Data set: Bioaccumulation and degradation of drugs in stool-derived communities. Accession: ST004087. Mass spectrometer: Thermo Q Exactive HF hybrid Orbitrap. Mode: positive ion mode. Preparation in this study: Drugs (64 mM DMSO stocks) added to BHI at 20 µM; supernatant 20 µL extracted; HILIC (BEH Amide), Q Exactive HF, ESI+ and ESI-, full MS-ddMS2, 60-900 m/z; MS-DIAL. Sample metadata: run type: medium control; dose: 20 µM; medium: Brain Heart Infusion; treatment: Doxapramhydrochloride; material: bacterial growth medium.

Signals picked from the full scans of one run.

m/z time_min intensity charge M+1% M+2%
532.3136 2.08 7.2e5 - - -
154.1088 2.08 5.9e5 - - -
172.1081 2.08 5.5e5 - - -
199.0715 2.08 4.6e5 - - -
538.3603 2.08 3.8e5 - - -
429.2347 2.08 3.8e5 - - -
296.1971 2.08 3.6e5 - - -
436.2195 2.08 3.6e5 - - -
352.1658 2.08 3.4e5 - - -
636.3394 2.08 4.7e6 1 40 9
314.0918 2.08 3.8e6 1 12 -
377.1457 2.08 2.2e6 1 20 -
210.1126 2.08 1.5e6 - - -
172.0969 2.08 1.2e6 - - -
239.0850 2.08 1.1e6 - - -
143.1180 2.08 8.1e5 - - -
270.2177 2.08 8.0e5 - - -
238.1188 2.08 7.7e5 - - -
414.2237 2.08 7.3e5 - - -
285.1553 2.08 4.8e5 - - -
408.2493 2.08 4.8e5 - - -
150.0662 2.08 4.5e5 - - -
708.4297 2.08 4.0e5 1 48 -
126.0915 2.08 3.4e5 - - -
273.1269 2.09 2.4e6 1 12 -
319.1655 2.09 1.2e6 1 18 -
337.2234 2.09 7.1e5 - - -
90.0917 2.09 5.9e5 - - -
459.2635 2.09 4.2e5 - - -
304.2021 2.09 4.2e5 - - -
176.1281 2.10 1.3e6 - - -
199.1442 2.10 1.1e6 - - -
252.1821 2.10 9.7e5 - - -
251.1389 2.10 6.7e5 - - -
247.1290 2.10 6.6e5 - - -
102.0553 2.10 3.8e5 - - -
388.2921 2.11 1.4e6 1 22 -
159.1129 2.11 1.0e6 - - -
154.0976 2.11 7.1e5 - - -
147.0765 2.11 7.1e5 - - -
218.1387 2.11 6.0e5 - - -
280.1658 2.11 5.8e5 - - -
355.1867 2.11 4.8e5 - - -
643.3813 2.11 4.4e5 - - -
205.0972 2.11 4.1e5 - - -
269.0883 2.11 4.6e6 1 13 -
132.1132 2.11 4.2e6 - - -
485.3450 2.11 3.9e6 1 24 -
231.1165 2.11 3.6e6 - - -
564.3511 2.11 2.6e6 1 33 -
82.0536 2.11 1.2e6 - - -
215.1392 2.11 1.2e6 - - -
213.0872 2.11 1.2e6 - - -
226.1547 2.11 8.7e5 - - -
217.1080 2.11 7.3e5 - - -
301.2233 2.11 6.8e5 - - -
400.2918 2.11 4.2e5 - - -
143.0816 2.11 3.6e5 - - -
407.2389 2.12 3.4e6 1 22 -
110.0715 2.12 2.8e6 - - -
503.1999 2.12 2.4e6 1 27 -
234.1120 2.12 2.2e6 - - -
562.3353 2.12 1.7e6 - - -
443.2505 2.12 1.5e6 - - -
256.2020 2.12 1.5e6 - - -
576.3501 2.12 1.3e6 - - -
271.1650 2.12 1.2e6 - - -
449.2744 2.12 1.2e6 - - -
673.3191 2.12 8.6e5 - - -
207.1238 2.12 8.4e5 - - -
447.2604 2.12 7.5e5 - - -
465.2481 2.12 7.1e5 - - -
482.2974 2.12 5.5e5 - - -
81.0458 2.12 5.3e5 - - -
134.1177 2.12 5.1e5 - - -
69.7058 2.12 4.7e5 - - -
722.3973 2.12 4.3e5 - - -
82.0520 2.12 3.5e5 - - -
305.1504 2.12 3.4e5 - - -
238.1916 2.13 2.6e6 - - -
649.3324 2.13 1.1e6 1 27 -
314.1790 2.13 1.1e6 - - -
287.1712 2.13 7.6e5 - - -
694.4138 2.13 6.9e5 - - -
69.7046 2.13 6.7e5 - - -
431.2324 2.13 6.5e5 1 40 -
156.8353 2.13 4.0e5 - - -
327.1412 2.13 3.9e5 - - -
185.0920 2.13 3.8e5 - - -
150.0775 2.13 9.4e5 - - -
350.2072 2.13 6.2e5 - - -
226.1188 2.13 5.6e5 - - -
387.2606 2.13 4.2e5 - - -
665.3060 2.13 3.9e5 - - -
140.0898 2.14 4.1e6 - - -
357.2286 2.14 3.7e6 1 24 -
195.1606 2.14 3.2e6 - - -
324.1456 2.14 2.9e6 - - -
169.0972 2.14 2.6e6 - - -
544.3139 2.14 6.3e5 - - -
282.1816 2.14 4.7e5 - - -
304.1768 2.15 4.0e6 1 19 -
83.0496 2.15 3.1e6 - - -
297.1269 2.15 2.5e6 - - -
224.1758 2.15 2.4e6 - - -
344.1819 2.15 1.9e6 - - -
528.2487 2.15 1.5e6 - - -
207.1131 2.15 1.1e6 - - -
67.5474 2.15 6.8e5 - - -
118.0977 2.15 6.6e5 - - -
176.0818 2.15 5.7e5 - - -
172.0969 2.15 5.6e5 - - -
271.1896 2.15 5.6e5 - - -
364.2236 2.15 5.3e5 - - -
67.5485 2.15 5.2e5 - - -
394.2338 2.15 4.8e5 - - -
289.1659 2.15 4.3e5 - - -
238.1552 2.15 3.8e5 - - -
183.1128 2.15 1.6e6 - - -
202.1550 2.15 1.0e6 - - -
790.4132 2.15 8.1e5 1 47 -
680.3981 2.15 7.4e5 - - -
754.4498 2.15 7.4e5 - - -
214.1072 2.15 7.3e5 - - -
273.1449 2.15 5.8e5 - - -
396.2240 2.15 4.2e5 - - -
297.1811 2.15 3.9e5 - - -
269.1499 2.15 3.7e5 - - -
257.1009 2.16 2.4e6 - - -
304.1656 2.16 1.9e6 - - -
335.0437 2.16 1.2e6 - - -
550.3351 2.16 8.8e5 - - -
479.2868 2.16 7.1e5 - - -
386.2761 2.16 6.8e5 - - -
346.1609 2.16 5.5e5 - - -
273.2175 2.16 5.0e5 - - -
507.2089 2.16 4.1e5 - - -
674.4046 2.16 3.4e5 - - -
725.3984 2.17 3.7e6 1 37 -
235.1840 2.17 3.0e6 - - -
293.1721 2.17 2.7e6 - - -
513.2689 2.17 1.3e6 - - -
234.1121 2.17 1.0e6 - - -
117.1024 2.17 1.0e6 - - -
273.0745 2.17 9.9e5 - - -
76.0762 2.17 9.8e5 - - -
497.3451 2.17 6.4e5 - - -
217.1546 2.17 6.2e5 - - -
302.5215 2.17 5.2e5 - - -
157.1336 2.17 4.3e5 - - -
524.3446 2.17 3.4e6 1 35 -
581.3660 2.17 2.0e6 1 24 -
549.3393 2.17 1.2e6 - - -
374.2761 2.17 1.2e6 - - -
126.0664 2.17 1.1e6 - - -
158.0965 2.17 8.0e5 - - -
253.1543 2.17 6.7e5 - - -
616.3821 2.17 6.3e5 - - -
171.1128 2.17 5.6e5 - - -
582.3963 2.17 5.2e5 - - -
122.8198 2.17 4.7e5 - - -
473.2760 2.17 4.4e5 - - -
445.3018 2.17 3.9e5 - - -
414.1875 2.17 3.9e5 - - -
546.3274 2.17 3.5e5 - - -
106.0502 2.17 3.4e5 - - -
386.1685 2.18 2.1e6 - - -
631.3202 2.18 1.8e6 - - -
229.1548 2.18 1.6e6 - - -
282.1563 2.18 1.4e6 - - -
657.3970 2.18 1.3e6 1 45 -
732.4667 2.18 7.7e5 - - -
401.2760 2.18 5.4e5 - - -
498.3286 2.18 4.8e5 - - -
220.1083 2.18 4.4e5 - - -
80.0250 2.18 3.8e5 - - -
276.1709 2.19 4.0e6 1 15 -
393.2359 2.19 3.5e6 - - -
221.1034 2.19 2.8e6 1 10 -
173.1285 2.19 1.5e6 - - -
433.2447 2.19 9.6e5 1 33 -
422.2398 2.19 9.0e5 - - -
315.1917 2.19 8.8e5 - - -
602.3664 2.19 7.6e5 - - -
724.4007 2.19 5.6e5 - - -
145.0972 2.19 5.2e5 - - -
60.5459 2.19 4.9e5 - - -
60.5469 2.19 4.1e5 - - -
336.1378 2.19 3.7e5 - - -
229.0642 2.20 4.1e6 1 10 -
207.0878 2.20 3.3e6 - - -
360.1950 2.20 3.3e6 1 19 -
303.1063 2.20 2.7e6 - - -
638.3874 2.20 2.2e6 - - -
305.1498 2.20 1.4e6 - - -
548.2576 2.20 1.3e6 - - -
326.1711 2.20 1.3e6 1 18 -
210.1601 2.20 1.3e6 - - -
378.1658 2.20 1.3e6 - - -
399.2600 2.20 1.3e6 1 22 -
259.1654 2.20 1.2e6 - - -
225.1598 2.20 9.2e5 - - -
414.2349 2.20 9.2e5 - - -
351.2024 2.20 8.8e5 - - -
618.3607 2.20 8.1e5 - - -
413.2757 2.20 7.6e5 - - -
210.1351 2.20 6.8e5 - - -
240.1230 2.20 6.6e5 - - -
181.0720 2.20 6.5e5 - - -
419.1900 2.20 6.5e5 - - -
553.3343 2.20 6.4e5 - - -
477.2709 2.20 6.0e5 1 43 -
519.2927 2.20 5.8e5 - - -
349.1761 2.20 5.7e5 - - -
228.0689 2.20 5.5e5 - - -
442.2658 2.20 5.4e5 - - -
415.2193 2.20 5.0e5 - - -
321.1447 2.20 5.0e5 - - -
243.1341 2.20 3.8e5 - - -
314.1493 2.20 3.7e5 - - -
219.1240 2.20 3.7e5 - - -
253.1009 2.20 3.5e5 - - -
213.1234 2.20 4.7e6 1 12 -
115.0868 2.20 3.9e6 - - -
251.1140 2.20 3.8e6 1 9 16
185.1285 2.20 2.9e6 - - -
153.0540 2.20 2.2e6 - - -
239.1390 2.20 2.1e6 - - -
376.1605 2.20 2.0e6 - - -
236.1758 2.20 1.9e6 - - -
258.1086 2.20 1.8e6 - - -
271.1652 2.20 1.7e6 - - -
461.3336 2.20 1.6e6 1 24 -
225.0870 2.20 1.6e6 - - -
268.1040 2.20 1.5e6 - - -
181.0972 2.20 1.4e6 - - -
335.1457 2.20 1.2e6 - - -
346.2339 2.20 1.2e6 - - -
428.2506 2.20 1.2e6 - - -
547.2976 2.20 1.1e6 - - -
441.2234 2.20 1.1e6 1 22 -
358.2086 2.20 1.0e6 - - -
241.1546 2.20 9.4e5 - - -
355.1612 2.20 8.8e5 - - -
259.1289 2.20 8.6e5 - - -
185.0921 2.20 8.0e5 - - -
99.3006 2.20 7.9e5 - - -
182.0812 2.20 7.6e5 - - -
170.0924 2.20 7.4e5 - - -
379.1975 2.20 7.1e5 - - -
232.1677 2.20 6.9e5 - - -
135.0303 2.20 6.4e5 - - -
172.9564 2.20 5.9e5 - - -
279.1013 2.20 5.8e5 - - -
228.1344 2.20 5.8e5 - - -
145.1336 2.20 5.8e5 - - -
62.0357 2.20 5.6e5 - - -
99.3027 2.20 5.4e5 - - -
350.2074 2.20 5.4e5 - - -
317.1708 2.20 5.0e5 - - -
720.3815 2.20 5.0e5 - - -
540.3396 2.20 4.3e5 - - -
258.1451 2.20 4.0e5 - - -
504.2915 2.20 3.8e5 - - -
314.2074 2.20 3.7e5 - - -
339.1664 2.20 3.7e5 - - -
588.3065 2.20 3.7e5 - - -
62.0367 2.20 3.3e5 - - -
404.1331 2.21 3.0e6 1 19 -
689.4347 2.21 2.5e6 1 39 9
358.1427 2.21 2.2e6 1 15 -
604.3454 2.21 1.7e6 1 43 -
240.1706 2.21 1.5e6 - - -
88.0761 2.21 1.4e6 - - -
209.1285 2.21 1.4e6 - - -
258.1338 2.21 9.7e5 - - -
140.0819 2.21 8.9e5 - - -
232.1290 2.21 6.9e5 - - -
302.1711 2.21 6.9e5 - - -
236.0588 2.21 5.7e5 - - -
250.1187 2.21 5.3e5 - - -
123.0555 2.21 5.2e5 - - -
484.2767 2.21 3.9e5 - - -
373.2447 2.21 3.7e5 - - -
235.0747 2.22 1.8e6 - - -
429.2347 2.22 9.1e5 - - -
484.3128 2.22 8.9e5 - - -
150.0584 2.22 5.8e5 - - -
279.6679 2.22 5.6e5 - - -
653.3393 2.22 4.7e5 - - -
183.0766 2.22 4.4e5 - - -
119.0898 2.22 3.8e5 - - -
302.6764 2.22 3.7e5 - - -
274.1395 2.22 3.4e5 - - -
344.1816 2.22 2.7e6 1 18 -
345.2212 2.22 1.5e6 2 41 -
225.1235 2.22 1.5e6 - - -
203.1293 2.22 1.2e6 - - -
317.1819 2.22 9.0e5 - - -
193.0971 2.22 6.1e5 - - -
199.1078 2.22 5.6e5 - - -
132.5722 2.22 4.2e5 - - -
291.1340 2.22 4.0e5 - - -
265.6523 2.22 3.6e5 - - -
171.0765 2.22 3.5e5 - - -
233.1034 2.23 2.2e6 - - -
338.1824 2.23 2.1e6 1 21 -
419.2322 2.23 1.6e6 1 24 -
162.0762 2.23 6.8e5 - - -
228.1232 2.23 6.7e5 - - -
303.2108 2.23 4.5e5 - - -
343.1879 2.24 3.2e6 1 14 15
329.1498 2.24 1.2e6 - - -
474.2354 2.24 1.0e6 1 27 -
719.0583 2.24 5.5e5 - - -
334.1397 2.24 4.8e5 - - -
226.1185 2.24 4.4e5 - - -
338.0503 2.24 4.2e5 - - -
707.0757 2.24 3.6e5 - - -
448.0514 2.24 3.4e5 - - -
713.0673 2.24 3.2e6 1 11 78
63.5395 2.24 3.1e6 - - -
711.0702 2.24 2.7e6 - - -
709.0732 2.24 1.4e6 - - -
717.0613 2.24 1.2e6 - - -
229.0834 2.24 5.9e5 - - -
446.0538 2.24 4.5e5 - - -
499.0577 2.24 4.3e5 - - -
63.7898 2.24 3.7e5 - - -
132.0657 2.25 2.5e6 - - -
247.1080 2.25 2.1e6 1 14 -
146.0812 2.25 1.6e6 - - -
185.0557 2.25 1.1e6 - - -
340.0475 2.25 4.7e5 - - -
136.0757 2.25 3.9e5 - - -
202.0824 2.26 3.1e6 - - -
160.1081 2.26 2.7e6 - - -
157.1085 2.26 1.1e6 - - -
375.1912 2.26 1.1e6 - - -
336.1918 2.26 1.0e6 - - -
332.1276 2.26 6.5e5 - - -
213.0867 2.26 6.1e5 - - -
401.7627 2.26 4.3e5 - - -
180.1019 2.26 4.1e5 - - -
174.0762 2.26 3.8e5 - - -
141.1023 2.27 3.5e6 - - -
216.0979 2.27 3.5e6 - - -
273.1918 2.27 2.4e6 - - -
63.7904 2.27 1.5e6 - - -
490.2766 2.27 1.2e6 - - -
159.1242 2.27 1.1e6 - - -
199.0715 2.27 1.1e6 - - -
253.0301 2.27 8.8e5 - - -
256.1297 2.27 6.9e5 - - -
371.1931 2.27 6.7e5 - - -
223.1077 2.27 6.6e5 - - -
110.0716 2.27 6.5e5 - - -
288.1556 2.27 6.0e5 - - -
321.1559 2.27 4.8e5 - - -
167.1180 2.27 4.1e5 - - -
242.1864 2.27 4.3e6 - - -
229.0641 2.27 4.1e6 - - -
121.0839 2.27 3.4e6 - - -
227.1391 2.27 3.3e6 1 17 -
260.1429 2.27 3.2e6 - - -
408.2240 2.27 2.1e6 - - -
196.0968 2.27 2.0e6 - - -
210.1006 2.27 2.0e6 - - -
287.1714 2.27 1.6e6 - - -
84.9117 2.27 1.2e6 - - -
182.9851 2.27 1.0e6 - - -
235.1438 2.27 8.9e5 - - -
712.4140 2.27 6.6e5 - - -
201.1235 2.27 6.2e5 - - -
130.0501 2.27 5.0e5 - - -
698.3878 2.27 4.7e5 - - -
489.2709 2.27 4.4e5 - - -
86.9090 2.27 4.4e5 - - -
84.0812 2.28 3.5e6 - - -
477.2379 2.28 2.1e6 - - -
589.3344 2.28 1.2e6 - - -
601.3340 2.28 1.0e6 - - -
213.1598 2.28 7.4e5 - - -
468.2452 2.28 6.8e5 - - -
272.1607 2.28 6.4e5 - - -
159.0918 2.28 3.1e6 - - -
91.0545 2.28 2.8e6 - - -
145.1083 2.28 1.8e6 - - -
206.0946 2.28 1.5e6 - - -
269.1260 2.28 1.4e6 - - -
354.9416 2.28 1.2e6 - - -
77.0391 2.28 1.2e6 - - -
96.3098 2.28 1.2e6 - - -
297.1324 2.28 8.5e5 - - -
96.3116 2.28 8.1e5 - - -
170.0599 2.28 7.5e5 - - -
210.1285 2.29 4.0e6 - - -
146.0601 2.29 4.0e6 - - -
144.0808 2.29 3.1e6 - - -
499.1986 2.29 3.0e6 - - -
